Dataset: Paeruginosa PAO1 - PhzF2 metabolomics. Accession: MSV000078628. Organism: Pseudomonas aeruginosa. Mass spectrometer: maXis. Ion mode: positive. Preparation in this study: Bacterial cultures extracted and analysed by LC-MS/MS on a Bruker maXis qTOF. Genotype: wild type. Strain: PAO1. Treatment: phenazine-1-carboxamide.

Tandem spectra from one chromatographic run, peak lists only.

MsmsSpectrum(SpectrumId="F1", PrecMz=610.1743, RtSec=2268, mz_array=[355.073, 239.098, 356.068, 299.064, 221.087, 285.011, 357.069, 240.099, 281.049, 149.044, 222.088, 418.999, 300.061, 416.033, 371.107, 270.974, 167.055, 415.034], intensity_array=[999, 354, 350, 304, 280, 256, 209, 182, 163, 137, 137, 132, 124, 119, 106, 96, 91, 89])

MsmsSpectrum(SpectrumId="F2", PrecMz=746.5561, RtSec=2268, mz_array=[605.554, 184.074, 606.553, 200.959, 308.295, 607.560, 336.931, 339.292, 362.926, 270.983, 226.946, 152.154, 367.272, 242.926, 158.969, 598.043, 743.521, 174.945], intensity_array=[999, 579, 544, 213, 198, 170, 167, 111, 105, 99, 96, 74, 71, 68, 65, 65, 65, 62])

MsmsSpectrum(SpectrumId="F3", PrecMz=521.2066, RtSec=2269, mz_array=[177.092, 178.100, 105.033, 399.179, 377.197, 400.180, 225.044, 180.099, 224.064, 519.395, 347.128, 111.043, 223.065, 345.130, 246.028, 401.336, 174.015, 207.165], intensity_array=[999, 192, 163, 123, 119, 101, 98, 90, 90, 90, 87, 83, 76, 76, 72, 72, 69, 69])

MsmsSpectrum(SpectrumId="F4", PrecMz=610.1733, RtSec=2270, mz_array=[355.071, 239.095, 356.071, 357.072, 285.010, 149.046, 299.062, 167.053, 300.063, 221.087, 135.001, 150.049, 281.051, 282.056, 415.037, 418.994, 240.096, 200.955], intensity_array=[999, 353, 287, 266, 205, 198, 196, 163, 158, 139, 129, 127, 123, 108, 104, 103, 95, 84])

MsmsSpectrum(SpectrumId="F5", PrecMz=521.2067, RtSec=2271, mz_array=[177.093, 105.034, 399.178, 178.097, 345.129, 377.188, 519.372, 343.219, 129.990, 183.098, 323.222, 400.185, 133.085, 153.124, 246.037, 378.200, 419.994, 226.947], intensity_array=[999, 212, 196, 191, 132, 77, 68, 59, 57, 57, 55, 50, 46, 43, 43, 43, 43, 41])

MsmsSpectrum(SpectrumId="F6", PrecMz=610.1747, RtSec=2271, mz_array=[355.069, 356.069, 239.096, 299.062, 221.084, 357.067, 149.045, 281.052, 415.038, 300.058, 240.097, 418.993, 282.051, 285.010, 167.057, 358.071, 359.025, 417.045], intensity_array=[999, 453, 246, 226, 224, 203, 186, 155, 148, 140, 127, 121, 119, 100, 93, 93, 91, 84])

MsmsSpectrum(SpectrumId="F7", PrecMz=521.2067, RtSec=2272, mz_array=[177.091, 399.178, 105.034, 178.096, 400.184, 123.046, 345.133, 445.542, 179.098, 453.209, 116.083, 348.247, 205.087, 452.228, 135.009, 339.160, 405.264, 517.362], intensity_array=[999, 327, 237, 201, 91, 86, 70, 63, 60, 58, 55, 53, 50, 50, 48, 48, 48, 48])

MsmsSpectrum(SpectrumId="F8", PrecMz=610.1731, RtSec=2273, mz_array=[355.072, 356.073, 239.096, 221.086, 299.063, 285.008, 357.071, 418.990, 301.059, 300.061, 283.266, 344.969, 281.049, 149.045, 200.953, 266.998, 147.070, 167.057], intensity_array=[999, 576, 503, 443, 318, 221, 195, 165, 161, 131, 120, 110, 101, 99, 99, 95, 86, 82])

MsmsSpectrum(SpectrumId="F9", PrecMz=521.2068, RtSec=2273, mz_array=[521.214, 177.092, 105.034, 178.095, 399.177, 377.198, 345.131, 321.230, 327.126, 158.966, 123.044, 139.037, 129.035, 376.941, 345.000, 346.127, 423.224, 400.178], intensity_array=[999, 415, 76, 76, 60, 35, 26, 20, 20, 19, 18, 18, 17, 17, 16, 16, 16, 14])

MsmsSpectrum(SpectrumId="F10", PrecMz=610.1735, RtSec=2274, mz_array=[355.071, 356.072, 299.063, 239.097, 221.085, 357.071, 149.045, 285.010, 418.995, 240.095, 147.065, 281.051, 286.012, 226.953, 200.955, 300.066, 266.998, 400.983], intensity_array=[999, 687, 493, 396, 259, 198, 190, 143, 143, 139, 137, 133, 131, 118, 114, 112, 107, 105])

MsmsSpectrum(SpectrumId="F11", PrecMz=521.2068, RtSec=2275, mz_array=[177.091, 399.176, 178.095, 105.034, 377.196, 400.179, 123.045, 184.883, 103.039, 518.905, 264.936, 396.486, 481.272, 365.323], intensity_array=[999, 144, 135, 127, 111, 74, 68, 39, 36, 35, 33, 32, 32, 30])

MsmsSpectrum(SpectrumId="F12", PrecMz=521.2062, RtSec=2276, mz_array=[177.092, 399.182, 345.132, 178.094, 135.007, 377.195, 519.304, 272.323, 256.278, 200.950, 307.133, 265.116, 486.210, 195.100, 339.296, 105.035, 123.046, 205.093], intensity_array=[999, 242, 199, 173, 169, 143, 130, 121, 117, 99, 95, 91, 91, 86, 86, 82, 82, 82])

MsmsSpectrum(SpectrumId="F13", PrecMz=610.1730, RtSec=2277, mz_array=[355.071, 356.070, 357.068, 239.096, 299.062, 221.085, 149.045, 415.036, 281.051, 418.992, 167.057, 285.010, 267.002, 301.059, 270.979, 420.000, 200.951, 241.092], intensity_array=[999, 415, 347, 342, 320, 190, 189, 136, 103, 98, 92, 92, 89, 86, 81, 79, 76, 76])

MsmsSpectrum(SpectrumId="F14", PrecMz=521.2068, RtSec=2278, mz_array=[177.093, 178.096, 377.196, 399.177, 400.181, 139.113, 226.951, 135.005, 105.038, 252.872, 117.097, 298.349, 519.281, 519.330, 519.373, 132.995, 177.117, 341.236], intensity_array=[999, 140, 118, 107, 107, 96, 92, 88, 85, 81, 74, 74, 74, 74, 74, 70, 70, 70])

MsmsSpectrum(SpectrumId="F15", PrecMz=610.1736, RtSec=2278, mz_array=[355.071, 239.094, 356.071, 299.064, 285.011, 357.066, 418.996, 200.953, 281.052, 221.084, 300.062, 167.055, 240.095, 344.978, 490.054, 491.058, 267.000, 301.057], intensity_array=[999, 505, 363, 351, 289, 212, 181, 175, 164, 152, 150, 129, 120, 114, 104, 100, 98, 96])

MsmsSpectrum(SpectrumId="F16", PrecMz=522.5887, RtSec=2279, mz_array=[522.596, 177.091, 399.177, 520.586, 225.042, 109.103, 161.089, 178.092, 184.892, 203.967, 226.952, 133.014, 225.068, 377.189, 158.962, 208.963, 244.922, 285.045], intensity_array=[999, 267, 104, 73, 57, 45, 42, 38, 38, 38, 38, 36, 36, 36, 35, 35, 35, 35])

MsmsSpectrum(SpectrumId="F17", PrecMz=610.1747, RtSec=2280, mz_array=[355.072, 356.070, 239.096, 299.063, 357.069, 285.009, 221.087, 418.992, 149.045, 415.037, 240.099, 281.051, 300.061, 400.985, 301.064, 270.980, 200.952, 419.994], intensity_array=[999, 413, 411, 390, 341, 264, 198, 196, 190, 124, 122, 120, 119, 115, 110, 97, 95, 93])

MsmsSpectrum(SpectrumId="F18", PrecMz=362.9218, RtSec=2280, mz_array=[158.965, 361.270, 226.952, 361.240, 176.982, 233.009, 173.134, 205.087, 217.121, 161.028, 243.158, 361.193, 160.966, 360.258], intensity_array=[999, 152, 148, 118, 81, 81, 78, 78, 78, 74, 70, 70, 67, 48])

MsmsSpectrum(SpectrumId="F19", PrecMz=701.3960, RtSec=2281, mz_array=[226.953, 315.105, 555.351, 409.295, 362.929, 158.965, 294.936, 430.910, 531.273, 410.294, 339.285, 227.954, 563.557, 90.980, 356.072, 223.092, 532.288, 282.276], intensity_array=[999, 386, 213, 196, 186, 180, 105, 105, 91, 76, 68, 60, 60, 56, 49, 47, 47, 45])

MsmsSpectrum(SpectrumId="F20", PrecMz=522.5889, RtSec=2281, mz_array=[177.093, 399.181, 298.343, 105.037, 337.120, 292.193, 271.323, 345.136, 489.803, 109.026, 385.279, 225.037, 282.065, 518.784, 377.198, 299.061], intensity_array=[999, 448, 356, 322, 310, 298, 253, 253, 241, 230, 230, 218, 218, 218, 172, 161])

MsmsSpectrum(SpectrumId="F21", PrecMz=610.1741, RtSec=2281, mz_array=[355.070, 299.064, 356.072, 281.052, 357.068, 239.097, 167.056, 221.085, 149.043, 373.075, 285.010, 400.985, 300.064, 418.993, 267.000, 200.950, 147.066, 344.980], intensity_array=[999, 345, 309, 263, 263, 223, 203, 203, 159, 144, 131, 104, 102, 97, 87, 84, 79, 77])

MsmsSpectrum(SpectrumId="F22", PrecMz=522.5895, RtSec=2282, mz_array=[522.597, 177.089, 299.059, 399.171, 190.061, 298.354, 162.946, 504.374, 200.945, 363.217, 377.203, 123.042, 179.862, 225.043, 408.276, 211.133, 282.052, 300.064], intensity_array=[999, 71, 42, 39, 32, 32, 31, 31, 29, 29, 29, 28, 28, 28, 28, 26, 26, 24])

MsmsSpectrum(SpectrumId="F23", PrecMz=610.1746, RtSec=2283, mz_array=[355.071, 239.097, 356.070, 285.008, 299.063, 221.085, 240.096, 281.052, 418.992, 357.069, 200.953, 167.055, 373.079, 400.985, 225.044, 300.061, 222.084, 358.067], intensity_array=[999, 341, 327, 288, 235, 228, 171, 155, 145, 134, 131, 129, 122, 120, 104, 104, 99, 97])

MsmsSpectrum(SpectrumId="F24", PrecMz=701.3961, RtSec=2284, mz_array=[226.951, 409.291, 315.106, 362.923, 410.297, 555.348, 158.963, 503.250, 294.938, 227.957, 531.277, 430.917, 339.288, 533.278, 355.072, 504.241, 363.928, 556.364], intensity_array=[999, 939, 421, 366, 258, 235, 223, 217, 192, 157, 149, 132, 112, 112, 97, 92, 89, 89])

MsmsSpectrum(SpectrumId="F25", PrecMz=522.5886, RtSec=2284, mz_array=[177.089, 298.350, 241.199, 249.062, 226.960, 399.179, 183.098, 225.040, 271.329, 274.940, 123.042, 151.052, 178.099, 252.878, 223.069, 339.290, 270.323, 345.136], intensity_array=[999, 589, 446, 446, 393, 375, 357, 357, 357, 357, 339, 339, 321, 321, 303, 286, 250, 250])

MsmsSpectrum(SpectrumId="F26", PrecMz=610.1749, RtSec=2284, mz_array=[355.071, 356.071, 239.096, 299.060, 221.085, 415.032, 357.068, 285.010, 359.034, 281.052, 149.045, 167.057, 147.067, 240.095, 358.065, 223.081, 418.994, 300.062], intensity_array=[999, 349, 318, 311, 221, 195, 182, 181, 158, 148, 135, 130, 129, 113, 113, 96, 89, 76])

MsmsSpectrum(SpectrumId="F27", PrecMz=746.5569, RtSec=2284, mz_array=[605.549, 606.556, 184.074, 267.272, 265.255, 607.558, 341.308, 339.297, 404.909, 226.951, 270.975, 497.289, 480.310, 362.927, 158.965, 308.292, 266.247, 294.943], intensity_array=[999, 690, 659, 174, 152, 138, 118, 98, 98, 95, 93, 93, 87, 81, 79, 79, 70, 70])

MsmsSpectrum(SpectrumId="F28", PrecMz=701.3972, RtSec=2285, mz_array=[701.406, 226.952, 409.292, 362.929, 315.106, 158.965, 555.346, 294.938, 503.246, 227.956, 316.112, 410.297, 556.359, 430.912, 531.270, 339.285, 557.365, 333.110], intensity_array=[999, 439, 282, 170, 142, 128, 97, 95, 68, 65, 62, 61, 57, 51, 45, 39, 37, 32])

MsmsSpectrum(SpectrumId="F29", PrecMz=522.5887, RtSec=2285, mz_array=[522.596, 177.092, 184.889, 270.314, 377.196, 133.091, 106.036, 267.114, 178.085, 294.935, 158.963, 224.070, 226.041, 345.129, 281.051, 298.344], intensity_array=[999, 63, 53, 49, 39, 31, 27, 27, 26, 26, 24, 24, 24, 23, 19, 18])

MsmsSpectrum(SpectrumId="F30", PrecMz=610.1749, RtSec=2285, mz_array=[355.070, 239.094, 299.060, 356.073, 285.009, 221.085, 300.058, 200.957, 357.065, 167.057, 149.044, 418.995, 416.034, 241.092, 281.049, 270.977, 286.010, 132.988], intensity_array=[999, 397, 308, 296, 292, 261, 201, 179, 146, 142, 140, 127, 121, 117, 115, 101, 95, 80])

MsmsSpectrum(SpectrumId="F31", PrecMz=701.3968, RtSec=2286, mz_array=[226.952, 409.292, 315.106, 503.248, 294.940, 362.925, 158.964, 410.298, 531.274, 555.349, 430.916, 556.353, 211.129, 316.116, 498.907, 239.158, 504.249, 411.299], intensity_array=[999, 972, 486, 374, 305, 300, 264, 239, 215, 208, 127, 127, 100, 100, 85, 83, 83, 81])

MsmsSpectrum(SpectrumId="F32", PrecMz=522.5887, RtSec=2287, mz_array=[177.093, 520.577, 400.181, 377.194, 314.205, 105.035, 341.324, 178.095, 189.087, 208.909, 328.246, 230.931, 249.150, 399.175, 490.326, 477.278, 519.301], intensity_array=[999, 661, 516, 500, 451, 387, 387, 322, 322, 322, 322, 306, 306, 306, 306, 226, 226])

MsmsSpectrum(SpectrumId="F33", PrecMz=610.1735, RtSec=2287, mz_array=[355.072, 356.072, 239.098, 285.007, 299.061, 221.084, 167.057, 357.069, 149.046, 415.038, 300.063, 419.997, 371.103, 287.011, 420.994, 400.984, 416.042, 200.957], intensity_array=[999, 545, 477, 387, 327, 295, 184, 180, 163, 163, 137, 137, 109, 107, 107, 105, 105, 101])

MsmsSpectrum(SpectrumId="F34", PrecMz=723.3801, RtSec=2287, mz_array=[525.229, 723.388, 526.234, 184.071, 553.263, 226.951, 164.014, 97.065, 554.268, 685.414, 116.995, 528.045, 547.260, 119.089, 158.963, 294.942, 527.230, 536.877], intensity_array=[999, 663, 402, 203, 203, 188, 129, 103, 96, 88, 81, 81, 81, 77, 77, 77, 77, 74])

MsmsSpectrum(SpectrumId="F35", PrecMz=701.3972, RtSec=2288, mz_array=[701.407, 226.953, 409.292, 362.932, 315.104, 503.246, 555.352, 158.966, 294.938, 410.292, 531.273, 556.352, 227.956, 430.914, 316.107, 333.126, 211.125, 533.306], intensity_array=[999, 401, 299, 147, 139, 139, 114, 93, 91, 70, 49, 43, 39, 38, 34, 31, 30, 29])

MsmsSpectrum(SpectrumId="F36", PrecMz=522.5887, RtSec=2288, mz_array=[177.091, 178.096, 520.584, 520.365, 233.185, 252.877, 282.048, 327.238, 346.131, 421.340, 488.795], intensity_array=[999, 433, 337, 301, 265, 253, 253, 229, 229, 229, 229])

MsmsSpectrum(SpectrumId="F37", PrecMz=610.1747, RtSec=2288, mz_array=[355.071, 239.094, 356.072, 299.063, 357.066, 221.087, 285.010, 149.046, 415.039, 418.996, 240.098, 266.998, 281.051, 373.079, 344.982, 303.022, 300.063, 301.059], intensity_array=[999, 429, 409, 293, 286, 280, 256, 222, 163, 159, 119, 116, 107, 106, 92, 90, 87, 76])

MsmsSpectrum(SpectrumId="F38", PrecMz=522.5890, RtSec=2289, mz_array=[177.092, 399.182, 251.135, 270.331, 377.199, 520.597, 178.092, 300.062, 519.318], intensity_array=[999, 413, 333, 280, 266, 266, 253, 253, 253])

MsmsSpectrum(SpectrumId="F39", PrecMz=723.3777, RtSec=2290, mz_array=[525.231, 723.387, 526.233, 226.953, 553.258, 554.276, 413.273, 158.966, 164.004, 407.152, 327.220, 116.087, 242.922, 683.510, 251.060, 687.451, 365.217, 531.203], intensity_array=[999, 704, 441, 228, 228, 153, 117, 114, 114, 96, 92, 82, 78, 78, 75, 75, 71, 71])

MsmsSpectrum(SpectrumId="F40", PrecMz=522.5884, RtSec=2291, mz_array=[177.093, 271.317, 399.168, 407.145, 310.212, 158.959, 389.145, 112.894, 200.957, 499.324, 519.255, 519.341, 105.034, 178.097], intensity_array=[999, 308, 283, 216, 175, 166, 166, 158, 158, 158, 158, 158, 133, 133])

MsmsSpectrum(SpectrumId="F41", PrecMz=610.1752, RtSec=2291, mz_array=[355.070, 356.073, 239.096, 299.063, 285.012, 221.087, 357.068, 281.052, 418.996, 240.097, 301.055, 147.070, 149.046, 267.002, 300.068, 167.057, 267.999, 400.983], intensity_array=[999, 363, 297, 237, 206, 202, 163, 139, 112, 98, 95, 87, 87, 83, 83, 78, 75, 69])

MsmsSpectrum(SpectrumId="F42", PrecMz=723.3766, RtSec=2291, mz_array=[525.231, 723.383, 158.964, 526.240, 226.952, 721.458, 265.962, 581.539, 683.505, 362.934, 227.953, 123.044, 720.486, 164.006, 681.472, 527.248, 543.252, 554.293], intensity_array=[999, 479, 247, 191, 157, 112, 90, 86, 86, 82, 75, 71, 71, 67, 64, 60, 60, 60])

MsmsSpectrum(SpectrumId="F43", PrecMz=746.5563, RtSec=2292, mz_array=[605.552, 606.555, 184.074, 308.296, 226.952, 339.287, 341.303, 265.254, 604.523, 270.981, 267.272, 430.915, 268.958, 607.562, 140.013, 227.236, 336.928, 247.245], intensity_array=[999, 476, 452, 197, 156, 142, 101, 99, 96, 93, 88, 85, 79, 77, 66, 66, 63, 57])

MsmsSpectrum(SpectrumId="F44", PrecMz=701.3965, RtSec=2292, mz_array=[226.953, 409.297, 315.107, 503.247, 158.965, 556.358, 294.939, 362.928, 555.356, 504.258, 410.300, 430.912, 211.129, 227.959, 339.296, 557.372, 563.533, 364.262], intensity_array=[999, 795, 556, 556, 242, 179, 157, 149, 143, 135, 121, 121, 91, 91, 88, 88, 83, 80])

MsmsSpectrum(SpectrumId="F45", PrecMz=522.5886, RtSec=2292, mz_array=[177.093, 520.327, 298.350, 211.056, 399.197, 105.035, 123.045, 135.000, 345.134, 175.037, 296.344, 249.993, 457.322, 178.095, 223.064], intensity_array=[999, 523, 491, 381, 365, 349, 349, 349, 349, 333, 333, 301, 301, 238, 238])

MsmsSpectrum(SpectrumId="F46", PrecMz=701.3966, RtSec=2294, mz_array=[226.953, 409.294, 362.927, 315.106, 555.344, 503.247, 430.914, 410.296, 158.964, 333.124, 171.139, 294.940, 556.355, 211.131, 295.944, 227.951, 296.221, 203.071], intensity_array=[999, 433, 215, 210, 155, 147, 140, 101, 94, 92, 72, 72, 60, 56, 43, 41, 41, 39])

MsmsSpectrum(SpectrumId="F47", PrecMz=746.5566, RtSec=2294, mz_array=[605.550, 606.557, 184.075, 607.553, 226.950, 336.928, 308.292, 339.288, 309.304, 422.270, 603.525, 265.250, 129.133, 604.509, 185.077, 340.295, 179.189, 155.020], intensity_array=[999, 624, 399, 134, 112, 100, 89, 89, 76, 74, 74, 71, 60, 60, 58, 58, 56, 54])

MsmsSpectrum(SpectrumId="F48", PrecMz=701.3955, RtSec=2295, mz_array=[226.952, 409.294, 294.938, 362.926, 315.108, 503.245, 158.967, 555.351, 430.912, 227.958, 157.101, 339.286, 556.362, 563.525, 410.301, 117.094, 412.308, 135.113], intensity_array=[999, 421, 309, 242, 207, 174, 152, 134, 112, 102, 75, 70, 67, 65, 62, 57, 55, 52])

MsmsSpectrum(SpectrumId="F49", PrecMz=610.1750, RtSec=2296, mz_array=[355.071, 239.096, 356.072, 299.062, 221.086, 357.068, 240.097, 285.008, 415.038, 149.046, 167.056, 200.952, 418.996, 281.050, 222.082, 286.010, 147.064, 225.047], intensity_array=[999, 402, 354, 286, 258, 203, 177, 140, 133, 124, 122, 116, 116, 113, 84, 82, 79, 76])

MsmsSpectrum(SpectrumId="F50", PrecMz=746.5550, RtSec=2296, mz_array=[605.551, 184.075, 606.552, 607.552, 482.322, 226.953, 339.289, 270.982, 362.922, 308.293, 743.391, 183.211, 378.367, 158.963, 164.009, 185.079, 406.968, 597.868], intensity_array=[999, 367, 293, 116, 98, 83, 72, 54, 54, 51, 47, 45, 44, 40, 39, 39, 39, 39])

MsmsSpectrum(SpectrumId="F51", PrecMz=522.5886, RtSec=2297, mz_array=[177.091, 298.343, 520.353, 200.948, 296.337, 399.181, 519.830, 434.249, 473.332, 400.186, 252.880, 270.308], intensity_array=[999, 376, 362, 319, 319, 319, 319, 304, 290, 275, 261, 246])

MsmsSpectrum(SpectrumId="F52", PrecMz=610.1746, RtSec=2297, mz_array=[355.070, 356.070, 239.096, 285.009, 299.062, 357.072, 221.084, 300.063, 149.048, 418.999, 281.051, 167.056, 200.950, 240.099, 358.066, 267.001, 373.075, 222.085], intensity_array=[999, 452, 392, 297, 245, 243, 211, 203, 193, 181, 158, 155, 109, 99, 97, 85, 83, 82])

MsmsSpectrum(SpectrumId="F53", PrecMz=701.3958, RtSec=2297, mz_array=[226.952, 362.927, 158.965, 294.940, 503.248, 409.294, 227.960, 410.291, 430.916, 555.355, 504.252, 315.103, 339.289, 340.293, 153.127, 209.919, 99.118, 244.170], intensity_array=[999, 254, 177, 162, 112, 108, 78, 76, 74, 67, 61, 56, 52, 52, 47, 45, 43, 41])

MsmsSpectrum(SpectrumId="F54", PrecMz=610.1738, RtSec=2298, mz_array=[355.071, 239.096, 356.072, 221.085, 299.063, 357.067, 285.011, 149.047, 167.055, 147.065, 281.055, 300.065, 400.988, 418.995, 344.977, 374.085, 373.082, 135.005], intensity_array=[999, 440, 423, 344, 296, 287, 215, 171, 168, 148, 148, 139, 126, 124, 107, 99, 89, 86])

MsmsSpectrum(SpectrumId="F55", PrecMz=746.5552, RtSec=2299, mz_array=[605.548, 184.074, 606.554, 743.382, 265.254, 744.392, 308.298, 226.954, 603.529, 336.923, 95.087, 339.290, 607.552, 341.304, 267.270, 310.327, 117.090, 158.964], intensity_array=[999, 383, 359, 274, 201, 172, 125, 120, 113, 106, 102, 99, 99, 92, 90, 66, 61, 61])

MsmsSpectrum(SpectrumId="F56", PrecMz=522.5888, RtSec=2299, mz_array=[522.596, 177.092, 184.889, 385.267, 313.167, 200.967, 125.100, 184.071, 484.471, 521.043, 519.305, 299.079, 226.953, 298.349], intensity_array=[999, 42, 17, 13, 13, 12, 11, 11, 11, 11, 10, 10, 9, 9])

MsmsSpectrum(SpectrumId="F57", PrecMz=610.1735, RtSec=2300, mz_array=[355.069, 239.097, 357.071, 299.063, 356.072, 240.095, 149.046, 221.086, 285.011, 167.055, 420.002, 281.049, 415.037, 418.997, 358.066, 301.065, 400.988, 282.057], intensity_array=[999, 308, 263, 220, 214, 196, 174, 162, 147, 130, 121, 107, 107, 92, 78, 74, 72, 69])

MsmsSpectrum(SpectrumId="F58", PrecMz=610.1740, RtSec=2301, mz_array=[355.072, 356.073, 239.096, 221.085, 299.065, 240.095, 357.072, 415.036, 418.994, 285.010, 300.062, 358.069, 281.051, 167.053, 489.051, 225.043, 149.044, 373.086], intensity_array=[999, 400, 382, 271, 253, 237, 205, 192, 188, 183, 168, 148, 115, 114, 102, 95, 93, 93])

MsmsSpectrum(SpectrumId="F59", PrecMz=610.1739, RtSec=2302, mz_array=[355.069, 299.062, 239.096, 356.072, 221.085, 285.010, 357.067, 418.995, 300.060, 415.038, 149.046, 281.053, 240.100, 373.084, 489.060, 241.095, 286.014, 147.066], intensity_array=[999, 450, 435, 362, 304, 259, 247, 195, 179, 173, 159, 157, 150, 136, 122, 117, 114, 109])

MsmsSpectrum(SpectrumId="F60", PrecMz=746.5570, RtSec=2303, mz_array=[605.550, 184.075, 606.555, 743.380, 744.385, 482.322, 308.292, 339.287, 226.953, 267.272, 185.077, 607.556, 270.980, 111.123, 200.952, 341.312, 265.250, 311.329], intensity_array=[999, 551, 361, 249, 218, 143, 117, 117, 113, 106, 94, 89, 70, 68, 68, 68, 63, 61])

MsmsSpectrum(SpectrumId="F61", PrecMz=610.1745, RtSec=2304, mz_array=[355.070, 239.095, 356.070, 299.062, 357.068, 149.046, 221.085, 240.098, 147.067, 300.059, 285.010, 415.037, 167.055, 418.997, 200.952, 266.996, 281.054, 400.983], intensity_array=[999, 396, 319, 250, 231, 192, 184, 174, 166, 143, 140, 137, 135, 108, 107, 105, 105, 85])

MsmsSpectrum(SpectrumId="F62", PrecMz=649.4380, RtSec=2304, mz_array=[649.447, 351.298, 115.089, 369.307, 395.324, 387.321, 242.929, 174.937, 264.267, 377.320, 306.892, 397.361, 226.953, 116.092, 647.401, 144.070, 254.911, 311.209], intensity_array=[999, 223, 204, 196, 193, 132, 113, 105, 105, 89, 83, 75, 72, 70, 70, 64, 64, 64])

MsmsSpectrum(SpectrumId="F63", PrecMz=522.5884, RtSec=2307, mz_array=[522.596, 177.090, 399.172, 270.979, 128.122, 185.043, 268.306, 520.313, 505.482, 377.196, 480.317, 491.322, 226.948, 298.338, 520.572], intensity_array=[999, 35, 26, 24, 23, 23, 22, 22, 21, 20, 20, 20, 19, 19, 16])

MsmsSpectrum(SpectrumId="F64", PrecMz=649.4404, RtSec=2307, mz_array=[351.306, 115.087, 395.321, 377.316, 369.310, 226.952, 264.267, 647.549, 396.324, 242.926, 371.326, 135.000, 647.400, 352.291, 378.295, 107.967, 232.900, 429.283], intensity_array=[999, 984, 892, 663, 480, 374, 343, 290, 259, 244, 244, 214, 198, 191, 183, 175, 175, 175])

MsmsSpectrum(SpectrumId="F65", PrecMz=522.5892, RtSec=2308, mz_array=[177.091, 135.002, 105.033, 520.274, 175.018, 260.176, 315.190, 452.295, 158.961, 211.044, 299.346, 301.117, 178.099, 399.178], intensity_array=[999, 942, 656, 656, 599, 599, 599, 599, 542, 542, 542, 542, 485, 428])

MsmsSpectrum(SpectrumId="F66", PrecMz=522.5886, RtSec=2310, mz_array=[177.092, 123.077, 175.131, 399.178, 252.874, 520.141, 137.060, 519.269, 158.969, 400.187, 518.671, 288.895, 345.133], intensity_array=[999, 462, 462, 462, 426, 426, 407, 407, 388, 388, 388, 370, 296])

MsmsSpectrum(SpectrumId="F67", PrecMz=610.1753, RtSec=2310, mz_array=[355.070, 239.096, 299.065, 356.073, 221.086, 357.070, 285.011, 418.995, 300.063, 281.051, 167.057, 240.098, 149.047, 147.066, 415.039, 286.013, 266.997, 358.064], intensity_array=[999, 496, 323, 319, 263, 251, 209, 199, 171, 161, 151, 126, 116, 105, 97, 89, 73, 70])

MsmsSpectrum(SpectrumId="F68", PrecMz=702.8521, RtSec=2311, mz_array=[226.952, 362.926, 430.914, 700.364, 294.940, 431.919, 498.898, 699.358, 158.966, 227.954, 499.910, 566.890, 659.276, 462.301, 313.956, 211.044, 372.128, 446.265], intensity_array=[999, 855, 710, 414, 359, 303, 207, 200, 185, 118, 104, 104, 85, 81, 78, 70, 70, 70])

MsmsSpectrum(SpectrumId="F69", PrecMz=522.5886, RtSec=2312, mz_array=[177.091, 322.226, 200.951, 298.274, 385.295, 520.552, 105.036, 520.400, 226.952, 519.377], intensity_array=[999, 466, 422, 422, 422, 422, 400, 311, 288, 288])

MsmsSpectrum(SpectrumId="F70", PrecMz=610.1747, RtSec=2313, mz_array=[355.071, 299.066, 239.096, 356.071, 285.011, 221.086, 149.045, 357.069, 418.997, 415.040, 301.065, 300.062, 281.051, 401.984, 373.081, 607.445, 167.056, 240.095], intensity_array=[999, 489, 465, 425, 307, 260, 253, 168, 143, 131, 130, 115, 113, 106, 98, 89, 81, 81])

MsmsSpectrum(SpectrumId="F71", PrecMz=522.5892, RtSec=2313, mz_array=[105.033, 252.878, 291.116, 520.584, 399.174, 184.897, 189.002, 226.961, 519.375, 177.090], intensity_array=[999, 625, 575, 575, 549, 500, 500, 500, 450, 425])

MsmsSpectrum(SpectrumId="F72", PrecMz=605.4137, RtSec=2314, mz_array=[355.075, 223.065, 239.096, 603.356, 299.057, 285.006, 603.455, 200.953, 535.400, 267.101, 147.064, 198.980, 149.045, 191.107, 198.089, 226.907, 259.167, 337.939], intensity_array=[999, 500, 453, 370, 296, 277, 259, 231, 222, 213, 194, 194, 185, 185, 185, 185, 185, 185])

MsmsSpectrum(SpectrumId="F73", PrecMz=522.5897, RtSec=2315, mz_array=[177.091, 194.997, 105.031, 281.054, 517.381, 173.163, 270.315, 399.178, 520.588, 381.192, 377.197, 193.052, 451.254, 315.202, 316.194, 520.370], intensity_array=[999, 685, 628, 628, 628, 571, 571, 571, 571, 542, 485, 457, 457, 400, 400, 400])

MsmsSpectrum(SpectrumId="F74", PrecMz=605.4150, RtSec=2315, mz_array=[355.070, 200.953, 226.954, 281.054, 265.962, 603.371, 239.097, 221.092, 291.117, 572.473, 242.923, 363.934, 158.961, 309.179, 362.979, 373.074, 221.142, 284.091], intensity_array=[999, 848, 465, 418, 406, 372, 325, 267, 256, 256, 244, 244, 232, 232, 232, 232, 221, 221])
